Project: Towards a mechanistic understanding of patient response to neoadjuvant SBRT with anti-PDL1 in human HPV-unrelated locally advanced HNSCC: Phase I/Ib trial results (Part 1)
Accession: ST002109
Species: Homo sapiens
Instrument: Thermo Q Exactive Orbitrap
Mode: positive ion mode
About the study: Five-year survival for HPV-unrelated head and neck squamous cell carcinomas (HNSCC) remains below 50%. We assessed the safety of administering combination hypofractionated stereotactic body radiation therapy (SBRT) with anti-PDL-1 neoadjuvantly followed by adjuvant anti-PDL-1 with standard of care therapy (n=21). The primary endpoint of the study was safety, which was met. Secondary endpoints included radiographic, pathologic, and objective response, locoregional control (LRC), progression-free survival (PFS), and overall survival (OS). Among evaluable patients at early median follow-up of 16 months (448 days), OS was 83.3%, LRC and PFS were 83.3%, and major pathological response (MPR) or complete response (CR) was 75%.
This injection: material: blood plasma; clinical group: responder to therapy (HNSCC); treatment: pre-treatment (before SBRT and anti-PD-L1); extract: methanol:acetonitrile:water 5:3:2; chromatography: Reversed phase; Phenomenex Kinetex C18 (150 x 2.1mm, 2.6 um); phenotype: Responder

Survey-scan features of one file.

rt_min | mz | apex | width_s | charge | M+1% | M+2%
1.74 | 346.009 | 3.9e6 | 13 | 1 | 12 | 3
1.74 | 235.092 | 1.8e6 | 8 | 1 | 9 | 50
1.74 | 518.238 | 1.5e6 | 2 | 1 | 31 | 5
1.74 | 327.201 | 1.4e6 | 2 | 1 | 14 | -
1.74 | 159.076 | 1.3e6 | 8 | 1 | 8 | -
1.74 | 102.034 | 1.1e6 | 7 | - | - | -
1.74 | 371.020 | 9.7e5 | 6 | - | - | -
1.74 | 314.181 | 8.4e5 | 2 | - | - | -
1.74 | 167.013 | 7.8e5 | 6 | - | - | -
1.74 | 129.066 | 5.9e5 | 9 | - | - | -
1.74 | 137.046 | 4.7e5 | 78 | - | - | -
1.74 | 381.986 | 4.6e5 | 14 | - | - | -
1.74 | 372.259 | 4.3e5 | 2 | - | - | -
1.74 | 158.118 | 3.7e5 | 2 | - | - | -
1.74 | 555.176 | 3.2e5 | 8 | - | - | -
1.74 | 388.254 | 7.5e6 | 2 | 1 | 18 | 2
1.74 | 187.071 | 3.6e6 | 8 | 1 | 7 | -
1.74 | 315.079 | 1.8e6 | 6 | 1 | 11 | -
1.74 | 119.082 | 1.3e6 | 7 | - | - | -
1.74 | 358.207 | 1.0e6 | 1 | 1 | 18 | -
1.74 | 102.055 | 9.0e5 | 17 | - | - | -
1.74 | 111.040 | 4.3e5 | 7 | - | - | -
1.74 | 118.050 | 4.0e5 | 11 | - | - | -
1.75 | 207.149 | 3.6e7 | 2 | 1 | 13 | 1
1.75 | 432.280 | 3.7e6 | 2 | 1 | 21 | 3
1.75 | 338.150 | 1.9e6 | 1 | 1 | 19 | -
1.75 | 432.186 | 1.6e6 | 2 | 1 | 24 | -
1.75 | 227.175 | 1.2e6 | 2 | 1 | 13 | -
1.75 | 371.227 | 5.6e5 | 2 | 1 | 19 | -
1.75 | 402.233 | 5.5e5 | 1 | - | - | -
1.75 | 413.291 | 4.1e5 | 1 | - | - | -
1.76 | 476.306 | 1.4e6 | 2 | 1 | 21 | -
1.76 | 114.092 | 8.0e5 | 4 | - | - | -
1.76 | 520.333 | 4.8e5 | 2 | 1 | 21 | -
1.77 | 265.118 | 6.9e6 | 2 | 1 | 15 | -
1.77 | 130.050 | 1.9e6 | 11 | - | - | -
1.77 | 195.088 | 9.1e5 | 2 | - | - | -
1.77 | 235.180 | 2.4e7 | 2 | 1 | 15 | 1
1.77 | 287.100 | 4.9e5 | 2 | - | - | -
1.78 | 290.138 | 6.8e6 | 2 | 1 | 18 | -
1.78 | 380.206 | 5.4e5 | 2 | - | - | -
1.79 | 180.065 | 8.9e5 | 2 | - | - | -
1.79 | 470.217 | 5.0e5 | 2 | 1 | 40 | -
1.79 | 484.233 | 1.6e6 | 2 | 1 | 33 | -
1.79 | 251.175 | 1.3e6 | 2 | 1 | 16 | -
1.79 | 138.055 | 8.2e5 | 2 | - | - | -
1.79 | 274.092 | 3.1e5 | 3 | - | - | -
1.80 | 488.228 | 7.5e5 | 2 | 1 | 25 | -
1.81 | 502.243 | 8.6e5 | 2 | 1 | 35 | -
1.81 | 416.191 | 1.5e7 | 3 | 1 | 21 | 3
1.81 | 205.122 | 1.6e6 | 3 | 1 | 13 | -
1.81 | 421.147 | 1.1e6 | 3 | 1 | 24 | -
1.81 | 84.058 | 4.6e5 | 5 | - | - | -
1.81 | 399.165 | 3.5e5 | 3 | - | - | -
1.81 | 213.142 | 3.5e5 | 3 | - | - | -
1.82 | 363.143 | 3.2e6 | 3 | 1 | 21 | -
1.82 | 159.117 | 1.6e6 | 3 | 1 | 13 | -
1.82 | 256.154 | 7.1e5 | 2 | - | - | -
1.82 | 240.180 | 5.6e5 | 3 | - | - | -
1.82 | 430.170 | 1.6e7 | 3 | 1 | 20 | 3
1.82 | 395.133 | 3.1e6 | 3 | 1 | 21 | -
1.82 | 122.097 | 1.9e6 | 2 | 1 | 9 | -
1.82 | 191.107 | 1.5e6 | 3 | 1 | 12 | -
1.82 | 381.154 | 1.3e6 | 3 | 1 | 21 | -
1.82 | 221.128 | 1.3e6 | 2 | 1 | 12 | 12
1.82 | 435.126 | 1.1e6 | 3 | 1 | 23 | -
1.82 | 219.101 | 9.7e5 | 3 | 1 | 11 | -
1.82 | 117.070 | 4.3e5 | 3 | - | - | -
1.82 | 218.211 | 4.1e5 | 3 | - | - | -
1.82 | 177.127 | 3.1e5 | 3 | - | - | -
1.83 | 308.164 | 2.6e7 | 2 | 1 | 21 | 3
1.83 | 141.070 | 6.3e6 | 2 | 1 | 11 | -
1.83 | 326.211 | 8.1e5 | 2 | 1 | 22 | -
1.83 | 312.195 | 4.0e5 | 2 | - | - | -
1.83 | 115.055 | 3.1e5 | 2 | - | - | -
1.83 | 377.123 | 3.0e5 | 3 | - | - | -
1.83 | 180.102 | 1.3e6 | 2 | 1 | 15 | -
1.84 | 322.180 | 3.4e6 | 2 | 1 | 26 | -
1.84 | 392.091 | 3.0e5 | 2 | - | - | -
1.85 | 365.159 | 3.3e5 | 5 | - | - | -
1.85 | 270.133 | 3.3e5 | 3 | - | - | -
1.85 | 418.207 | 3.1e5 | 6 | 1 | 35 | -
1.85 | 288.217 | 3.0e5 | 2 | - | - | -
1.85 | 110.020 | 6.4e5 | 5 | - | - | -
1.85 | 102.128 | 6.3e5 | 12 | - | - | -
1.85 | 94.046 | 4.3e5 | 5 | - | - | -
1.85 | 223.144 | 3.7e5 | 2 | - | - | -
1.85 | 328.175 | 3.7e5 | 2 | - | - | -
1.85 | 111.021 | 3.7e5 | 5 | - | - | -
1.85 | 154.123 | 3.5e5 | 3 | - | - | -
1.85 | 137.132 | 3.3e5 | 3 | - | - | -
1.86 | 118.087 | 1.6e6 | 5 | 1 | 6 | -
1.86 | 122.547 | 4.6e5 | 5 | - | - | -
1.86 | 214.144 | 3.7e5 | 2 | - | - | -
1.87 | 554.176 | 5.4e5 | 10 | - | - | -
1.87 | 628.194 | 4.4e5 | 10 | 1 | 59 | -
1.88 | 74.097 | 4.4e6 | 11 | 1 | 5 | -
1.88 | 494.324 | 1.9e6 | 5 | - | - | -
1.88 | 246.243 | 6.0e5 | 2 | - | - | -
1.89 | 254.138 | 6.7e7 | 2 | 1 | 14 | 1
1.89 | 219.101 | 5.5e6 | 2 | 1 | 14 | -
1.89 | 191.107 | 4.1e6 | 2 | 1 | 13 | -
1.89 | 520.340 | 2.9e6 | 5 | 1 | 27 | -
1.89 | 522.355 | 2.3e6 | 6 | 1 | 29 | -
1.89 | 259.094 | 2.2e6 | 2 | 1 | 14 | -
1.89 | 84.081 | 1.7e6 | 16 | 1 | 7 | -
1.89 | 282.170 | 1.5e6 | 2 | 1 | 13 | -
1.89 | 97.077 | 1.2e6 | 11 | - | - | -
1.89 | 213.196 | 1.1e6 | 3 | 1 | 12 | -
1.89 | 114.074 | 9.8e5 | 7 | - | - | -
1.89 | 473.217 | 7.7e5 | 2 | 1 | 32 | -
1.89 | 275.068 | 6.8e5 | 2 | 1 | 19 | -
1.89 | 104.107 | 6.5e5 | 6 | - | - | -
1.89 | 314.232 | 6.1e5 | 2 | 1 | 13 | -
1.89 | 495.327 | 4.9e5 | 5 | - | - | -
1.89 | 163.133 | 4.8e5 | 2 | - | - | -
1.89 | 223.169 | 4.6e5 | 2 | - | - | -
1.89 | 145.101 | 4.2e5 | 2 | - | - | -
1.89 | 582.114 | 4.1e5 | 2 | 1 | 29 | -
1.89 | 350.232 | 4.1e5 | 2 | - | - | -
1.89 | 252.123 | 3.8e5 | 2 | - | - | -
1.89 | 179.060 | 3.5e5 | 2 | - | - | -
1.90 | 441.227 | 6.9e5 | 2 | 1 | 26 | -
1.90 | 163.075 | 6.2e5 | 3 | 1 | 19 | -
1.91 | 222.149 | 8.8e5 | 3 | 1 | 18 | -
1.92 | 240.159 | 1.0e7 | 3 | 1 | 14 | -
1.92 | 205.122 | 7.2e6 | 3 | 1 | 14 | -
1.92 | 159.117 | 2.4e6 | 3 | 1 | 12 | -
1.92 | 122.097 | 2.0e6 | 2 | 1 | 9 | -
1.92 | 312.144 | 1.2e6 | 2 | 1 | 16 | -
1.92 | 177.127 | 5.7e5 | 2 | 1 | 13 | -
1.92 | 183.078 | 5.6e5 | 2 | - | - | -
1.92 | 102.067 | 3.0e5 | 12 | - | - | -
1.92 | 278.190 | 1.2e7 | 2 | 1 | 21 | 2
1.92 | 316.248 | 4.8e5 | 2 | - | - | -
1.93 | 544.339 | 5.1e6 | 5 | 1 | 34 | 7
1.93 | 542.323 | 3.0e5 | 4 | - | - | -
1.93 | 141.070 | 2.9e6 | 3 | 1 | 14 | -
1.94 | 292.205 | 3.6e7 | 2 | 1 | 23 | 2
1.95 | 496.339 | 4.4e7 | 5 | 1 | 27 | 5
1.95 | 247.144 | 1.3e6 | 2 | 1 | 19 | -
1.95 | 518.321 | 1.2e6 | 6 | 1 | 29 | -
1.95 | 466.316 | 4.9e5 | 2 | 1 | 24 | -
1.95 | 226.180 | 4.4e5 | 2 | - | - | -
1.95 | 171.149 | 3.3e5 | 8 | - | - | -
1.95 | 244.191 | 3.2e5 | 2 | - | - | -
1.95 | 524.371 | 8.5e5 | 7 | - | - | -
1.95 | 784.581 | 3.3e5 | 10 | 1 | 41 | -
1.96 | 274.274 | 1.9e6 | 2 | 1 | 17 | -
1.96 | 241.227 | 1.5e6 | 2 | 1 | 15 | -
1.96 | 184.073 | 1.4e6 | 7 | 1 | 6 | -
1.96 | 703.574 | 1.2e6 | 7 | 1 | 42 | 14
1.96 | 208.097 | 4.4e5 | 2 | 1 | 12 | -
1.96 | 239.118 | 4.4e5 | 2 | 1 | 15 | -
1.96 | 756.553 | 4.2e5 | 10 | 1 | 45 | -
1.97 | 83.061 | 1.1e8 | 14 | 1 | 5 | -
1.97 | 760.584 | 6.5e6 | 10 | 1 | 49 | 15
1.97 | 786.600 | 2.8e6 | 10 | 1 | 47 | 18
1.97 | 746.568 | 2.0e6 | 9 | 1 | 42 | -
1.97 | 400.196 | 1.7e6 | 2 | 1 | 21 | -
1.97 | 734.568 | 1.4e6 | 9 | 1 | 44 | 12
1.97 | 782.568 | 1.3e6 | 10 | 1 | 48 | -
1.97 | 806.568 | 1.2e6 | 8 | 1 | 52 | -
1.97 | 701.558 | 1.0e6 | 8 | 1 | 45 | -
1.97 | 101.071 | 9.8e5 | 14 | - | - | -
1.97 | 748.583 | 9.5e5 | 9 | 1 | 40 | 11
1.97 | 774.599 | 9.1e5 | 9 | 1 | 46 | 14
1.97 | 84.058 | 9.1e5 | 13 | - | - | -
1.97 | 772.584 | 8.5e5 | 8 | 1 | 44 | -
1.97 | 808.583 | 7.7e5 | 10 | 1 | 53 | -
1.97 | 758.568 | 7.4e5 | 10 | 1 | 45 | -
1.97 | 720.553 | 6.7e5 | 9 | 1 | 45 | 14
1.97 | 675.543 | 5.9e5 | 8 | - | - | -
1.97 | 104.107 | 5.5e5 | 2 | - | - | -
1.97 | 186.131 | 5.0e5 | 8 | 1 | 9 | -
1.97 | 732.553 | 4.9e5 | 10 | 1 | 52 | -
1.97 | 780.553 | 4.8e5 | 10 | 1 | 52 | -
1.97 | 223.096 | 4.4e5 | 2 | 1 | 14 | -
1.97 | 144.982 | 3.6e5 | 14 | - | - | -
2.03 | 526.292 | 4.2e5 | 2 | 1 | 27 | -
2.03 | 223.063 | 1.2e6 | 2 | 1 | 4 | 10
2.03 | 228.196 | 9.3e5 | 2 | 1 | 11 | -
2.03 | 426.321 | 5.3e5 | 1 | 1 | 32 | -
2.03 | 373.273 | 4.6e5 | 2 | 1 | 28 | -
2.05 | 450.321 | 4.1e5 | 3 | 1 | 29 | 4
2.06 | 279.093 | 3.5e5 | 1 | 1 | 22 | -
2.06 | 324.159 | 2.9e5 | 2 | 1 | 18 | -
2.09 | 104.107 | 5.2e5 | 2 | - | - | -
2.10 | 158.154 | 7.3e5 | 2 | 1 | 10 | -
2.10 | 415.211 | 5.9e5 | 5 | 1 | 27 | 4
2.10 | 460.269 | 4.1e5 | 2 | 1 | 30 | 5
2.10 | 432.238 | 3.9e5 | 3 | 1 | 31 | -
2.21 | 104.107 | 3.6e5 | 2 | 1 | 6 | -
2.38 | 104.107 | 3.2e5 | 3 | 1 | 5 | -
2.43 | 104.107 | 5.3e5 | 3 | 1 | 7 | -
2.53 | 100.040 | 1.1e6 | 27 | 1 | 5 | -
2.58 | 338.341 | 1.6e6 | 4 | 1 | 24 | 3
2.66 | 104.107 | 3.1e5 | 3 | - | - | -
2.76 | 104.107 | 4.9e5 | 4 | 1 | 6 | -
3.03 | 74.061 | 4.1e5 | 24 | - | - | -
3.06 | 104.107 | 3.7e5 | 3 | - | - | -
3.12 | 104.107 | 4.3e5 | 1 | - | - | -
3.23 | 84.045 | 2.9e5 | 13 | - | - | -
3.32 | 140.082 | 9.7e6 | 53 | 1 | 7 | -
3.32 | 130.050 | 3.4e5 | 53 | 1 | 7 | -
3.38 | 83.061 | 3.1e7 | 42 | - | - | -
3.38 | 76.040 | 2.9e6 | 7 | 1 | 2 | -
3.38 | 101.071 | 2.4e6 | 40 | 1 | 5 | -
3.38 | 74.061 | 1.0e6 | 16 | 1 | 4 | -
3.38 | 75.056 | 8.0e5 | 14 | - | - | -
3.38 | 117.066 | 6.9e5 | 44 | - | - | -
3.38 | 90.056 | 3.7e5 | 4 | - | - | -
3.38 | 87.056 | 3.2e5 | 18 | - | - | -
3.38 | 87.092 | 4.8e5 | 10 | - | - | -
3.39 | 104.107 | 3.7e5 | 1 | - | - | -
3.39 | 125.071 | 3.1e5 | 25 | - | - | -
3.59 | 126.103 | 5.3e5 | 13 | 1 | 6 | -
3.59 | 111.092 | 4.8e5 | 30 | - | - | -
3.59 | 112.087 | 4.7e5 | 29 | - | - | -
3.59 | 760.584 | 3.3e5 | 2 | 1 | 47 | 10
3.64 | 124.087 | 5.2e6 | 27 | 1 | 7 | -
3.64 | 179.093 | 3.2e6 | 38 | - | - | -
3.64 | 71.061 | 1.8e6 | 40 | - | - | -
3.64 | 84.064 | 1.5e6 | 42 | 1 | 2 | -
3.64 | 161.082 | 8.0e5 | 27 | 1 | 9 | -
3.64 | 152.082 | 5.9e5 | 32 | - | - | -
3.64 | 121.064 | 5.7e5 | 28 | - | - | -
3.64 | 371.101 | 5.5e5 | 39 | 1 | 32 | 18
3.64 | 166.097 | 4.5e5 | 38 | 1 | 13 | -
3.64 | 135.079 | 4.2e5 | 32 | 1 | 8 | -
3.64 | 125.071 | 3.4e5 | 12 | - | - | -
3.64 | 175.098 | 2.9e5 | 28 | - | - | -
3.65 | 123.055 | 3.4e5 | 32 | 1 | 8 | -
3.65 | 160.074 | 3.4e5 | 36 | - | - | -
3.67 | 163.098 | 2.6e6 | 27 | 1 | 9 | -
3.67 | 85.077 | 2.3e6 | 23 | 1 | 5 | -
3.67 | 97.077 | 1.0e6 | 32 | 1 | 6 | 6
3.67 | 136.087 | 9.2e5 | 28 | 1 | 8 | -
3.67 | 120.056 | 5.3e5 | 27 | 1 | 8 | 11
3.67 | 69.046 | 4.4e5 | 28 | - | - | -
3.67 | 148.087 | 4.0e5 | 26 | - | - | -
3.67 | 149.082 | 4.0e5 | 28 | - | - | -
3.67 | 87.092 | 4.0e5 | 9 | 1 | 5 | -
3.67 | 115.050 | 4.0e5 | 10 | - | - | -
3.67 | 223.063 | 3.9e5 | 45 | - | - | -
3.67 | 154.097 | 3.5e5 | 36 | - | - | -
3.67 | 81.045 | 8.1e6 | 23 | 1 | 5 | -
3.67 | 99.056 | 4.9e6 | 22 | 1 | 5 | 1
3.67 | 113.071 | 4.5e6 | 28 | - | - | -
3.67 | 85.040 | 4.2e6 | 28 | 1 | 3 | 1
3.67 | 100.064 | 4.1e6 | 28 | - | - | -
3.67 | 122.071 | 2.4e6 | 32 | 1 | 7 | -
3.67 | 72.069 | 2.0e6 | 28 | 1 | 4 | -
3.67 | 76.040 | 1.9e6 | 2 | 1 | 2 | -
3.67 | 98.072 | 1.6e6 | 13 | 1 | 4 | -
3.67 | 84.081 | 1.4e6 | 28 | - | - | -
3.67 | 124.051 | 1.3e6 | 28 | 1 | 7 | -
3.67 | 95.061 | 1.3e6 | 27 | 1 | 6 | 16
3.67 | 138.066 | 1.1e6 | 32 | 1 | 7 | -
3.67 | 110.072 | 9.1e5 | 29 | 1 | 6 | -
3.67 | 137.082 | 6.9e5 | 36 | - | - | -
3.67 | 68.050 | 6.6e5 | 33 | - | - | -
3.67 | 96.056 | 6.6e5 | 23 | 1 | 5 | 11
3.67 | 72.045 | 6.2e5 | 32 | 1 | 4 | -
3.67 | 108.056 | 5.0e5 | 27 | - | - | -
3.67 | 84.045 | 4.2e5 | 27 | 1 | 6 | 33
3.67 | 101.035 | 3.2e5 | 9 | - | - | -
3.67 | 80.050 | 3.0e5 | 28 | - | - | -
3.67 | 109.076 | 3.0e5 | 29 | 1 | 8 | 18
3.79 | 151.035 | 6.2e5 | 2 | 1 | 11 | 12
3.79 | 782.568 | 5.6e5 | 6 | 1 | 44 | -
3.79 | 105.043 | 4.7e5 | 2 | 1 | 4 | -
3.79 | 104.107 | 4.0e5 | 2 | - | - | -
3.79 | 90.977 | 3.9e5 | 2 | - | - | -
3.79 | 808.583 | 3.3e5 | 5 | - | - | -
3.79 | 144.982 | 4.6e6 | 1 | 1 | 5 | 45
3.79 | 167.013 | 1.7e6 | 16 | - | - | -
3.79 | 94.546 | 4.5e5 | 3 | - | - | -
3.79 | 208.039 | 4.3e5 | 9 | - | - | -
3.80 | 102.034 | 9.7e6 | 8 | - | - | -
3.80 | 122.547 | 6.0e6 | 3 | - | - | -
3.80 | 94.046 | 3.5e6 | 3 | - | - | -
3.80 | 223.988 | 2.5e6 | 9 | - | - | -
3.80 | 81.521 | 1.1e6 | 8 | - | - | -
3.80 | 102.536 | 8.1e5 | 8 | - | - | -
3.80 | 123.041 | 7.1e5 | 9 | - | - | -
3.80 | 123.049 | 6.6e5 | 4 | - | - | -
3.80 | 279.647 | 6.0e5 | 3 | 2 | 30 | -
3.80 | 114.559 | 5.5e5 | 2 | - | - | -
3.80 | 164.067 | 5.2e5 | 9 | - | - | -
3.80 | 95.044 | 4.8e5 | 3 | - | - | -
3.80 | 178.991 | 4.6e5 | 8 | - | - | -
3.80 | 772.584 | 3.5e5 | 5 | 1 | 46 | -
3.80 | 73.533 | 3.0e5 | 2 | - | - | -
3.81 | 520.339 | 4.6e6 | 4 | 1 | 28 | -
3.81 | 760.584 | 2.5e6 | 5 | 1 | 46 | 13
3.81 | 111.039 | 1.7e6 | 7 | - | - | -
3.81 | 139.018 | 1.3e6 | 8 | 1 | 4 | -
3.81 | 786.600 | 1.1e6 | 6 | 1 | 50 | 19
3.81 | 108.023 | 8.3e5 | 7 | - | - | -
3.81 | 746.568 | 7.9e5 | 4 | 1 | 45 | -
3.81 | 734.569 | 5.7e5 | 5 | 1 | 40 | 13
3.81 | 806.569 | 4.5e5 | 6 | 1 | 52 | -
3.81 | 701.558 | 4.4e5 | 5 | 1 | 52 | -
3.81 | 703.574 | 4.2e5 | 5 | - | - | -
3.81 | 748.583 | 4.0e5 | 4 | 1 | 41 | -
3.81 | 140.951 | 4.0e5 | 7 | - | - | -
3.81 | 758.568 | 3.9e5 | 6 | 1 | 47 | -
3.81 | 774.599 | 3.5e5 | 6 | 1 | 64 | -
3.81 | 97.992 | 3.4e5 | 13 | - | - | -
3.81 | 478.292 | 3.1e5 | 4 | 1 | 22 | -
3.81 | 184.073 | 6.1e5 | 3 | - | - | -
3.81 | 84.058 | 4.6e5 | 2 | - | - | -
3.84 | 522.355 | 3.1e6 | 5 | 1 | 28 | -
3.84 | 154.990 | 1.4e6 | 10 | - | - | -
3.84 | 496.339 | 1.2e6 | 7 | 1 | 29 | 5
3.84 | 149.988 | 6.9e5 | 6 | - | - | -
3.84 | 110.020 | 4.5e6 | 7 | - | - | -
3.84 | 130.522 | 1.1e6 | 7 | - | - | -
3.84 | 111.519 | 8.6e5 | 7 | - | - | -
3.84 | 139.988 | 5.0e5 | 9 | - | - | -
3.84 | 89.507 | 4.8e5 | 7 | - | - | -
3.84 | 132.531 | 4.3e5 | 8 | - | - | -
3.84 | 109.023 | 3.5e5 | 7 | - | - | -
3.84 | 110.522 | 3.4e5 | 5 | - | - | -
3.86 | 167.998 | 1.6e6 | 7 | 1 | 4 | -
3.86 | 524.371 | 1.5e6 | 6 | 1 | 29 | 6
3.86 | 195.993 | 1.2e6 | 15 | - | - | -
3.86 | 131.534 | 1.0e6 | 7 | - | - | -
3.86 | 369.351 | 5.9e5 | 5 | - | - | -
3.86 | 182.985 | 5.5e5 | 6 | - | - | -
3.86 | 568.339 | 4.2e5 | 5 | 1 | 34 | -
3.86 | 237.020 | 3.0e5 | 7 | - | - | -
3.86 | 126.972 | 3.0e5 | 19 | - | - | -
3.88 | 83.061 | 7.4e7 | 17 | 1 | 5 | -
3.88 | 74.097 | 2.5e6 | 5 | 1 | 5 | -
3.88 | 84.081 | 2.4e6 | 10 | 1 | 6 | -
3.88 | 111.021 | 2.1e6 | 7 | - | - | -
3.88 | 112.018 | 9.0e5 | 7 | - | - | -
3.88 | 97.077 | 7.1e5 | 15 | - | - | -
3.88 | 84.058 | 5.7e5 | 14 | - | - | -
3.88 | 102.128 | 3.3e5 | 5 | - | - | -
3.88 | 512.334 | 5.0e5 | 3 | 1 | 30 | -
3.88 | 165.983 | 3.7e5 | 14 | - | - | -
3.89 | 156.991 | 4.2e5 | 11 | - | - | -
3.90 | 119.082 | 9.8e5 | 10 | 1 | 7 | -
3.90 | 84.045 | 6.9e5 | 15 | - | - | -
3.90 | 104.107 | 5.8e5 | 3 | - | - | -
3.90 | 118.050 | 3.7e5 | 15 | - | - | -
3.91 | 342.015 | 1.4e6 | 15 | 1 | 17 | -
3.91 | 317.056 | 1.1e6 | 20 | - | - | -
3.93 | 104.107 | 5.2e5 | 2 | - | - | -
3.94 | 102.055 | 1.1e6 | 15 | 1 | 4 | -
3.94 | 101.071 | 9.1e5 | 24 | 1 | 5 | -
3.94 | 129.066 | 4.5e5 | 16 | - | - | -
3.97 | 109.522 | 2.3e6 | 4 | - | - | -
3.97 | 205.082 | 1.1e6 | 17 | - | - | -
3.97 | 153.993 | 9.2e5 | 4 | 1 | 4 | -
3.97 | 181.988 | 5.1e5 | 4 | - | - | -
3.99 | 177.087 | 1.5e7 | 19 | 1 | 6 | -
3.99 | 187.071 | 3.4e6 | 15 | 1 | 7 | -
3.99 | 159.076 | 9.3e5 | 14 | - | - | -
4.02 | 522.089 | 6.0e5 | 13 | 1 | 25 | -
4.03 | 329.030 | 6.2e5 | 8 | - | - | -
4.03 | 288.004 | 3.7e5 | 13 | - | - | -
4.07 | 691.010 | 6.6e5 | 8 | 1 | 36 | -
4.08 | 346.009 | 2.4e7 | 14 | 1 | 11 | -
4.08 | 344.014 | 1.7e6 | 14 | 1 | 10 | -
4.08 | 302.019 | 1.3e6 | 15 | 1 | 10 | -
4.08 | 367.991 | 9.4e5 | 15 | - | - | -
4.08 | 708.037 | 6.0e5 | 8 | - | - | -
4.08 | 175.012 | 5.0e5 | 11 | - | - | -
4.12 | 381.986 | 1.8e6 | 14 | 1 | 15 | 30
4.12 | 351.012 | 5.2e5 | 17 | 1 | 14 | -
4.12 | 348.014 | 4.8e5 | 14 | - | - | -
4.12 | 134.045 | 3.7e5 | 16 | - | - | -
4.12 | 580.094 | 3.3e5 | 12 | - | - | -
4.12 | 176.055 | 3.1e5 | 19 | - | - | -
4.13 | 186.539 | 5.5e5 | 19 | - | - | -
4.14 | 235.092 | 1.2e7 | 24 | 1 | 9 | 1
4.14 | 638.099 | 2.8e6 | 12 | 1 | 27 | -
4.14 | 349.017 | 1.3e6 | 17 | 1 | 10 | -
4.14 | 132.066 | 9.7e5 | 16 | 1 | 6 | -
4.14 | 104.107 | 8.4e5 | 2 | 1 | 7 | -
4.14 | 363.035 | 3.4e5 | 9 | - | - | -
4.17 | 295.102 | 2.0e6 | 23 | 1 | 11 | -
4.17 | 930.190 | 3.7e5 | 12 | 1 | 47 | -
4.18 | 293.097 | 1.1e8 | 23 | - | - | -
4.18 | 160.060 | 2.8e6 | 24 | - | - | -
4.18 | 247.092 | 4.1e5 | 25 | - | - | -
4.22 | 294.101 | 1.2e7 | 23 | - | - | -
4.22 | 315.079 | 9.1e6 | 47 | 1 | 11 | 2
4.22 | 331.053 | 3.7e5 | 32 | - | - | -
4.28 | 189.087 | 1.2e6 | 32 | - | - | -
4.44 | 104.107 | 9.7e5 | 3 | - | - | -
4.44 | 331.044 | 4.0e5 | 37 | - | - | -
4.63 | 104.107 | 1.4e6 | 9 | - | - | -
4.63 | 147.056 | 3.3e5 | 40 | - | - | -
